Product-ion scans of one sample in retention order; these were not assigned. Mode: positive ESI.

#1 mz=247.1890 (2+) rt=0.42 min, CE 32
84.081 100
129.139 92
112.112 70
130.087 55
147.113 45
203.223 36
128.071 24
98.096 14
127.123 12
225.123 11
58.065 10
213.124 8
176.090 7
153.138 6
72.081 6
227.223 6
199.168 6
103.124 6
86.097 5
165.132 5
130.143 5
158.080 5
211.661 5
190.655 5
110.096 5
247.188 4
220.174 4
82.065 4
172.181 4
129.103 4
171.114 4
148.115 4
85.085 3
81.034 3
70.066 3
131.090 3

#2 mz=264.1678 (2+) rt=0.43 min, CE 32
176.092 100
98.097 82
84.081 59
158.081 39
186.137 35
246.156 34
255.163 30
69.034 28
129.138 23
112.112 20
221.150 20
98.084 16
96.081 15
177.133 14
97.028 13
237.150 13
99.044 13
264.168 12
298.214 12
74.060 12
195.143 11
246.660 9
316.226 9
85.029 8
255.663 8
179.129 8
201.141 8
127.040 8
174.137 8
168.127 8
228.148 7
72.081 7
219.142 7
202.111 7
140.072 7
334.233 7

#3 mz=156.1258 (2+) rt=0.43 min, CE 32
112.112 100
84.081 51
147.613 40
98.097 37
69.034 34
58.065 27
72.081 20
133.616 16
118.106 13
129.139 13
133.596 13
98.594 13
183.114 10
70.065 10
110.057 10
71.073 10
124.592 10
138.607 10
85.088 10
119.600 9
110.097 9
112.077 9
132.607 9
85.076 8
81.033 8
97.029 8
94.065 8
148.114 7
99.044 7
110.073 7
140.070 6
113.115 6
165.103 5
126.115 5
99.086 5
254.188 5

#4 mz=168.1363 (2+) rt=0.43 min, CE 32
112.112 100
98.097 80
105.935 61
146.081 54
84.081 52
129.138 48
149.961 48
58.065 46
72.081 25
69.034 24
103.123 23
128.071 21
86.060 20
155.154 18
117.936 18
141.613 14
118.610 14
131.951 13
105.602 13
70.065 12
132.608 12
85.089 12
150.618 11
82.065 11
98.084 11
100.076 10
98.595 10
86.097 10
72.937 9
97.029 9
89.940 9
123.945 8
98.060 8
115.123 8
61.029 7
110.059 7

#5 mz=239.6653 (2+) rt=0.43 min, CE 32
84.081 100
160.097 38
139.123 36
98.097 30
157.134 29
129.139 28
112.112 27
112.076 17
72.081 16
127.123 16
163.108 13
142.086 12
126.092 12
155.155 11
82.065 11
96.081 10
100.076 10
85.075 10
170.165 9
70.065 9
113.107 8
58.065 8
322.199 8
111.092 7
165.137 7
125.107 7
118.087 7
114.092 7
110.097 6
73.028 6
222.197 5
116.071 5
153.139 5
143.154 4
86.096 4
203.222 4

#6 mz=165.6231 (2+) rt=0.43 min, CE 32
112.112 100
98.097 57
84.081 43
58.065 25
158.082 21
129.139 17
72.081 16
97.028 12
132.608 11
85.089 11
156.618 11
126.608 10
81.034 10
70.066 10
140.070 8
86.060 8
155.155 7
110.097 7
113.116 7
71.073 6
110.060 6
112.076 6
103.123 6
86.097 5
101.024 5
69.034 5
85.029 5
94.065 4
118.942 4
147.613 4
133.109 4
96.081 4
61.029 4
99.044 4
111.602 3
68.050 3

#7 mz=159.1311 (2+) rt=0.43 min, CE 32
112.112 100
98.096 75
129.139 69
84.081 51
58.065 47
146.082 41
70.029 39
130.982 39
72.081 37
144.998 26
128.071 21
86.061 19
69.034 18
70.065 16
112.971 16
85.089 15
98.084 14
100.076 13
86.096 12
103.123 12
80.945 12
203.224 12
116.966 11
156.998 11
155.154 10
98.955 9
113.117 8
74.023 8
110.097 8
141.003 8
110.060 8
186.197 8
71.073 8
141.612 7
98.594 7
85.028 7

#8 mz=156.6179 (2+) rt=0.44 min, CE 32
112.112 100
84.081 46
98.097 32
147.613 27
69.034 25
58.065 22
72.081 16
133.616 13
98.594 12
129.139 12
70.065 11
81.034 11
71.073 10
133.597 9
183.112 9
85.088 9
118.107 8
138.606 8
113.116 8
110.057 8
97.029 8
132.608 8
94.065 8
112.076 8
99.044 7
124.591 7
119.600 7
140.070 7
110.096 6
99.100 6
110.072 6
85.076 5
148.114 5
78.081 4
156.618 4
82.065 4

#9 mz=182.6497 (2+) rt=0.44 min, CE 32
112.112 100
129.139 76
98.096 70
84.081 53
126.607 45
58.065 40
97.028 31
147.613 31
103.123 29
158.081 27
69.034 25
72.081 23
176.093 19
156.618 19
155.155 16
85.028 16
132.608 14
86.060 13
61.029 13
120.608 12
127.039 12
94.065 12
86.097 12
140.071 12
112.076 10
114.115 10
203.223 10
85.089 9
99.044 9
70.065 9
110.060 9
105.603 9
103.039 8
213.208 8
127.124 8
135.121 8

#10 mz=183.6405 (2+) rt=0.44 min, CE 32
112.112 100
98.096 63
129.139 62
84.081 45
58.065 39
126.608 31
69.034 27
103.123 25
158.082 25
147.613 25
97.028 24
72.081 24
176.093 20
156.618 17
85.029 15
155.155 14
61.029 14
86.060 14
70.065 11
112.076 11
94.065 10
105.602 10
135.119 10
110.097 10
127.040 9
86.097 9
172.181 9
140.072 9
113.117 8
114.115 8
120.608 7
203.225 7
110.060 7
213.209 7
132.608 7
133.617 7

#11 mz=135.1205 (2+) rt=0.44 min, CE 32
84.081 100
112.112 82
126.607 77
97.071 63
58.065 61
72.081 58
124.076 51
98.078 46
141.102 35
96.045 30
98.096 28
71.073 27
77.055 24
70.065 22
85.089 21
69.034 19
135.120 18
127.109 12
107.049 11
97.029 10
86.060 10
110.097 10
55.935 9
129.139 9
97.572 8
87.100 8
96.081 8
107.086 8
113.116 7
72.937 7
98.580 6
90.081 6
90.948 6
84.044 6
98.061 6
84.960 6

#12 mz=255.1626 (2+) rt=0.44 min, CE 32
84.081 100
176.092 94
98.096 86
158.081 36
186.137 35
112.112 34
129.139 31
69.034 28
96.081 21
98.084 21
221.149 21
246.159 18
97.028 16
151.123 13
177.131 13
99.044 13
72.081 12
195.143 12
237.157 12
127.039 11
58.065 11
127.123 10
152.131 10
85.028 10
298.211 9
120.081 9
316.223 8
215.630 8
153.139 7
81.033 7
202.107 7
74.060 7
70.065 7
86.060 7
140.070 6
168.126 6

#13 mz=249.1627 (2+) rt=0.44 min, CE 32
73.028 100
84.081 83
129.139 66
112.112 50
127.123 36
57.034 31
165.132 30
98.096 25
329.257 21
227.223 20
176.092 18
115.040 17
347.264 17
97.028 16
365.277 15
146.082 15
203.224 14
174.136 13
240.159 12
61.028 12
158.082 12
172.179 11
160.097 10
103.123 10
128.071 9
69.034 8
85.028 8
58.065 8
153.138 8
130.142 7
85.085 6
72.081 6
112.076 5
186.134 5
165.631 5
291.192 5

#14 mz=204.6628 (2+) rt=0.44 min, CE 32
130.142 100
113.116 55
129.139 52
112.112 35
58.065 3
85.085 3
84.080 3
131.145 2
72.081 2

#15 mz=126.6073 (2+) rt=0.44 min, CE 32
84.081 100
84.044 38
112.112 32
77.055 24
70.065 22
97.070 22
96.045 21
124.076 20
58.065 18
71.073 17
98.096 16
98.078 15
72.081 11
141.102 11
110.096 9
69.034 8
109.028 8
85.089 7
98.060 7
108.044 7
126.609 6
82.065 5
96.081 5
81.034 5
80.049 4
99.044 3
56.050 3
57.057 3
83.073 3
98.580 3
108.081 3
68.050 3
97.572 2
77.556 2
113.115 2
76.047 2

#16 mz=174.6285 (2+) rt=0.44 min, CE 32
112.112 100
98.097 77
84.081 57
129.139 56
58.066 37
69.033 28
72.081 23
97.029 22
158.081 21
103.123 21
86.060 17
126.608 14
70.065 14
113.116 13
147.613 13
155.155 13
156.619 12
127.039 12
85.028 10
98.084 10
86.096 10
120.608 10
61.028 8
110.060 8
140.071 8
81.033 8
112.076 7
85.088 7
105.602 7
138.607 7
132.609 6
110.097 6
103.039 6
99.100 6
135.096 5
94.065 5

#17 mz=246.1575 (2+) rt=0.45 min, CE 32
129.139 100
84.081 85
112.112 73
98.097 60
176.092 44
203.224 43
158.081 28
186.137 19
98.084 17
96.081 16
72.081 16
130.142 15
69.034 13
130.086 12
175.109 12
58.065 12
127.123 11
153.139 11
228.227 10
97.029 10
172.149 9
177.132 8
147.115 8
221.151 8
99.045 8
110.097 8
128.071 7
237.152 7
113.115 7
70.066 7
140.071 7
127.039 7
85.084 6
81.034 6
110.072 6
85.029 5

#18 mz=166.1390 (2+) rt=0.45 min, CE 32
112.112 100
149.610 49
86.060 40
84.081 40
129.139 37
98.097 36
84.044 34
58.065 24
85.089 23
72.081 13
110.096 13
130.049 13
98.060 12
187.108 9
115.124 9
70.065 8
124.077 8
113.116 8
155.154 7
93.602 6
92.595 6
126.608 6
71.073 6
85.029 6
97.029 5
69.034 5
99.100 5
103.124 4
81.034 4
184.182 4
158.082 4
126.092 4
203.224 4
158.125 4
121.082 4
176.093 3

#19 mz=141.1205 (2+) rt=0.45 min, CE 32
84.081 100
112.112 15
110.096 11
86.097 6
81.033 6
98.096 3
110.060 3
72.081 3
58.065 3
103.071 2
104.079 2

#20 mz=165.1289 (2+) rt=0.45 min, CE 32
112.112 100
98.096 57
84.081 49
58.065 31
158.081 28
72.081 23
129.139 20
97.028 15
85.089 13
132.607 12
156.618 11
81.034 11
70.065 10
126.606 10
110.061 9
94.065 8
112.076 8
103.123 8
71.073 8
110.097 7
155.155 7
86.060 6
140.071 6
69.033 6
113.115 5
147.612 5
86.096 5
104.078 5
61.029 5
101.023 5
127.039 5
105.099 4
129.054 4
99.044 4
85.029 4
130.087 4

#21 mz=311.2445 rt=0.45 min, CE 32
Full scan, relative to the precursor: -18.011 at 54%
129.139 100
84.081 98
112.112 87
311.247 81
293.234 65
219.149 38
127.123 22
183.113 21
98.096 18
265.147 13
247.139 11
110.096 11
237.161 10
85.076 10
281.233 9
72.081 9
165.103 9
263.224 9
191.154 8
275.223 7
58.065 6
96.081 5
251.225 4
179.156 4
179.119 4
227.177 3
125.109 3
130.087 3
111.045 3
242.186 3
207.149 2
82.065 2
81.034 2
224.175 2
294.221 2
114.091 2

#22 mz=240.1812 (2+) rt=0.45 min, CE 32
160.097 100
139.123 86
157.134 76
112.076 43
163.108 34
126.092 34
142.086 32
84.081 27
100.076 25
82.065 23
322.198 21
98.097 20
118.087 19
114.092 18
112.112 18
96.081 17
129.139 16
111.092 11
58.065 10
205.118 10
302.208 9
140.128 8
72.081 8
161.100 8
140.105 7
158.137 7
70.065 7
73.029 7
116.070 7
203.222 7
108.081 6
85.085 6
86.060 5
127.124 5
323.200 5
319.235 5

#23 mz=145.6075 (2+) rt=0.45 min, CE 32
72.081 100
112.112 38
129.139 23
75.091 9
84.081 5
58.065 4

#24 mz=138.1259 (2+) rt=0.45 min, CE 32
112.112 100
58.065 98
98.097 83
84.081 58
72.081 44
85.089 32
71.073 24
124.591 21
130.087 20
155.154 15
96.045 13
129.138 13
106.610 12
70.065 10
110.060 9
103.123 8
121.029 8
113.116 7
123.584 7
78.081 6
77.073 6
82.065 6
92.594 6
86.097 5
110.097 5
69.034 5
59.069 5
129.613 5
147.113 5
99.100 4
96.081 4
85.071 4
57.058 4
99.086 4
93.070 4
102.055 4

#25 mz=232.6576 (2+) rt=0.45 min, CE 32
160.097 100
143.118 64
126.091 51
163.108 37
112.076 35
125.107 30
82.065 28
322.197 24
142.086 23
100.076 23
118.086 19
108.081 14
84.081 12
72.081 11
114.092 10
205.119 10
98.097 10
112.112 8
96.081 8
129.139 8
161.102 6
198.111 6
288.192 5
216.123 5
215.140 5
70.065 4
109.065 4
86.061 4
127.095 4
144.122 4
187.109 3
128.070 3
130.142 3
97.076 3
143.092 3
58.065 2

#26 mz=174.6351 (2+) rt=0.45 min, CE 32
112.112 100
98.096 73
84.081 57
129.139 45
58.065 42
97.028 22
72.081 21
69.033 21
158.081 20
103.123 18
86.060 16
126.608 14
147.612 13
70.065 12
155.155 11
113.116 11
98.084 11
85.028 10
156.619 9
86.096 9
110.096 9
85.088 8
132.607 8
105.602 7
115.123 7
127.039 7
130.142 7
61.029 7
120.608 7
112.075 7
110.060 7
99.044 7
81.034 7
127.124 6
99.100 6
135.096 5

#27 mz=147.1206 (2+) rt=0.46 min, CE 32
73.084 100
72.081 89
113.116 65
130.142 40
112.112 28
84.081 22
58.065 9
69.033 8
75.092 7
138.608 7
124.591 6
76.095 6
85.084 5
98.096 4
118.106 4
110.060 4
59.068 3
133.596 3
98.594 3
84.063 3
70.065 3
94.066 3
110.096 3
130.087 3
129.138 3
74.953 2
71.073 2
119.266 2
136.360 2

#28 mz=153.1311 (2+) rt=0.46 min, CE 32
112.112 100
97.065 87
84.081 75
135.118 45
109.101 44
72.081 43
58.065 38
98.096 36
122.097 33
95.086 33
107.086 31
124.113 31
129.139 29
78.081 29
110.097 25
70.065 23
69.070 20
96.081 19
106.964 19
93.070 19
144.112 17
69.034 17
135.945 17
74.060 17
104.949 16
84.960 15
130.097 14
110.060 11
85.088 11
71.073 11
155.118 11
125.109 10
82.065 10
59.050 10
113.116 9
105.603 8

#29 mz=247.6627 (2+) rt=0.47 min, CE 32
129.139 100
84.081 97
112.112 74
130.086 54
147.113 42
203.223 33
128.071 23
98.097 13
127.124 12
58.065 12
225.126 11
176.092 10
130.143 10
213.123 8
153.139 7
103.123 7
72.080 7
227.225 6
130.051 6
110.097 6
204.226 5
86.097 5
174.137 5
85.085 5
199.168 4
113.116 4
131.091 4
172.182 4
148.116 4
82.065 3
158.083 3
211.661 3
165.131 3
129.104 3
97.028 3
220.175 3

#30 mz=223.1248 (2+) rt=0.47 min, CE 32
225.043 100
207.033 15
227.022 9
209.012 5
226.043 2

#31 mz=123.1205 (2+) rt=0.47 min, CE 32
100.076 100
72.081 88
112.112 86
85.089 49
95.049 36
129.139 36
58.065 32
84.081 21
71.073 15
72.045 12
146.166 12
93.603 10
123.118 9
98.097 9
81.070 9
74.060 8
113.116 8
75.092 6
96.045 5
86.993 5
101.079 5
73.085 4
79.054 4
85.591 4
130.142 3
79.587 3
129.160 3
70.066 3
53.039 2
105.003 2
106.095 2
92.078 2
96.081 2

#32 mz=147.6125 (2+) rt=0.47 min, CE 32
73.084 100
72.081 86
113.116 60
130.142 33
112.112 30
84.081 20
69.034 10
58.066 8
75.092 6
147.613 6
98.097 6
110.060 6
138.608 5
76.095 4
59.068 4
124.591 4
71.073 4
70.065 3
114.119 3
85.085 3
118.106 3
133.596 2
98.594 2
119.599 2
110.097 2
130.087 2
129.140 2
131.144 2
295.199 2

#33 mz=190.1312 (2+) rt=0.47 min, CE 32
98.097 100
172.061 83
112.112 79
84.081 67
103.123 53
58.065 43
129.139 34
72.081 32
81.034 21
97.028 21
155.155 19
163.608 19
144.065 17
172.180 17
70.065 17
86.097 16
133.072 16
126.056 14
172.614 13
115.123 12
127.124 12
132.608 11
126.607 10
235.128 10
174.076 9
110.060 8
118.609 8
69.034 8
71.073 8
85.088 7
172.120 7
98.060 7
105.602 6
218.104 6
173.064 6
99.100 6

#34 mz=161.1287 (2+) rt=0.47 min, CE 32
98.960 100
84.960 40
142.949 15
84.944 15
143.610 11
100.939 10
99.961 9
128.934 9
112.112 8
133.017 8
56.965 5
85.089 4
72.081 4
84.081 4
146.945 4
58.066 4
115.007 4
102.971 3
112.939 3
129.139 3
105.003 3
86.993 3
66.933 2

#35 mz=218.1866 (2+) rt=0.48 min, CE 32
200.973 100
84.960 70
129.139 54
112.112 53
84.081 40
72.081 37
235.963 35
144.102 27
218.188 22
190.990 21
182.963 18
172.977 14
236.961 14
203.224 11
98.096 10
189.957 10
154.968 9
199.942 9
130.087 8
58.065 7
134.607 7
70.065 7
147.111 7
153.139 7
201.160 6
176.091 5
113.108 5
127.124 5
190.953 5
118.610 4
135.105 4
198.112 4
146.166 4
102.971 4
216.123 4
89.107 4

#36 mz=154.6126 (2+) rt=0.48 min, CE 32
98.096 100
112.112 76
84.081 39
72.081 19
82.947 16
58.065 13
98.942 12
110.096 10
86.060 10
126.937 9
104.594 9
92.078 6
70.065 5
71.073 5
135.974 5
146.070 5
96.080 5
144.557 4
85.089 4
138.092 4
100.112 4
145.069 4
144.946 4
145.555 4
135.946 4
61.029 3
80.931 3
129.137 3
105.084 3
137.971 3
112.076 3
222.095 3
224.092 3
81.033 3
104.078 2
82.065 2

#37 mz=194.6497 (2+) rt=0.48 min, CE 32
134.105 100
112.112 65
125.100 47
84.081 47
84.960 34
98.096 32
134.606 28
129.139 25
126.055 19
124.076 16
135.105 16
125.601 13
58.065 13
84.045 13
147.120 11
126.117 9
72.081 9
132.606 8
100.076 8
186.139 7
127.123 7
126.098 6
171.013 6
203.224 6
81.034 5
148.976 5
98.084 5
176.092 4
74.060 4
130.933 4
110.097 4
96.045 3
141.121 3
155.112 3
70.065 3
60.045 3

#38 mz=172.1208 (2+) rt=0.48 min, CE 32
98.097 100
103.123 50
72.081 35
112.112 21
198.076 20
86.096 20
96.963 19
58.065 17
84.081 15
129.139 13
70.065 13
126.937 12
115.123 9
82.947 9
140.952 7
100.039 6
98.942 5
146.165 4
144.947 3
158.964 2
110.097 2
155.155 2
163.608 2

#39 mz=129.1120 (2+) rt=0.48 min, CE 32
112.112 100
84.081 16
72.081 14
58.065 7

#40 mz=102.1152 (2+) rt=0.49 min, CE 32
71.073 100
72.081 51
112.112 40
85.089 39
58.065 36
57.058 27
84.081 21
71.575 7
84.960 5
129.138 5
70.065 4
85.590 3
113.116 3

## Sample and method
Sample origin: Homo sapiens
Instrument: Thermo Q Exactive HF-X Orbitrap
Study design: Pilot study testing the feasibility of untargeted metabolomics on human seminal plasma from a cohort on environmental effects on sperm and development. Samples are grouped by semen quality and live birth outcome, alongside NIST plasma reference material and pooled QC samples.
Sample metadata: material: seminal plasma; clinical group: low semen quality; birth outcome: Not-live birth; seminal quality: LSQ; chromatography: Reversed phase; Acquity UPLC HSS T3 C18 (100 x 2.1mm, 1.8um)
Title: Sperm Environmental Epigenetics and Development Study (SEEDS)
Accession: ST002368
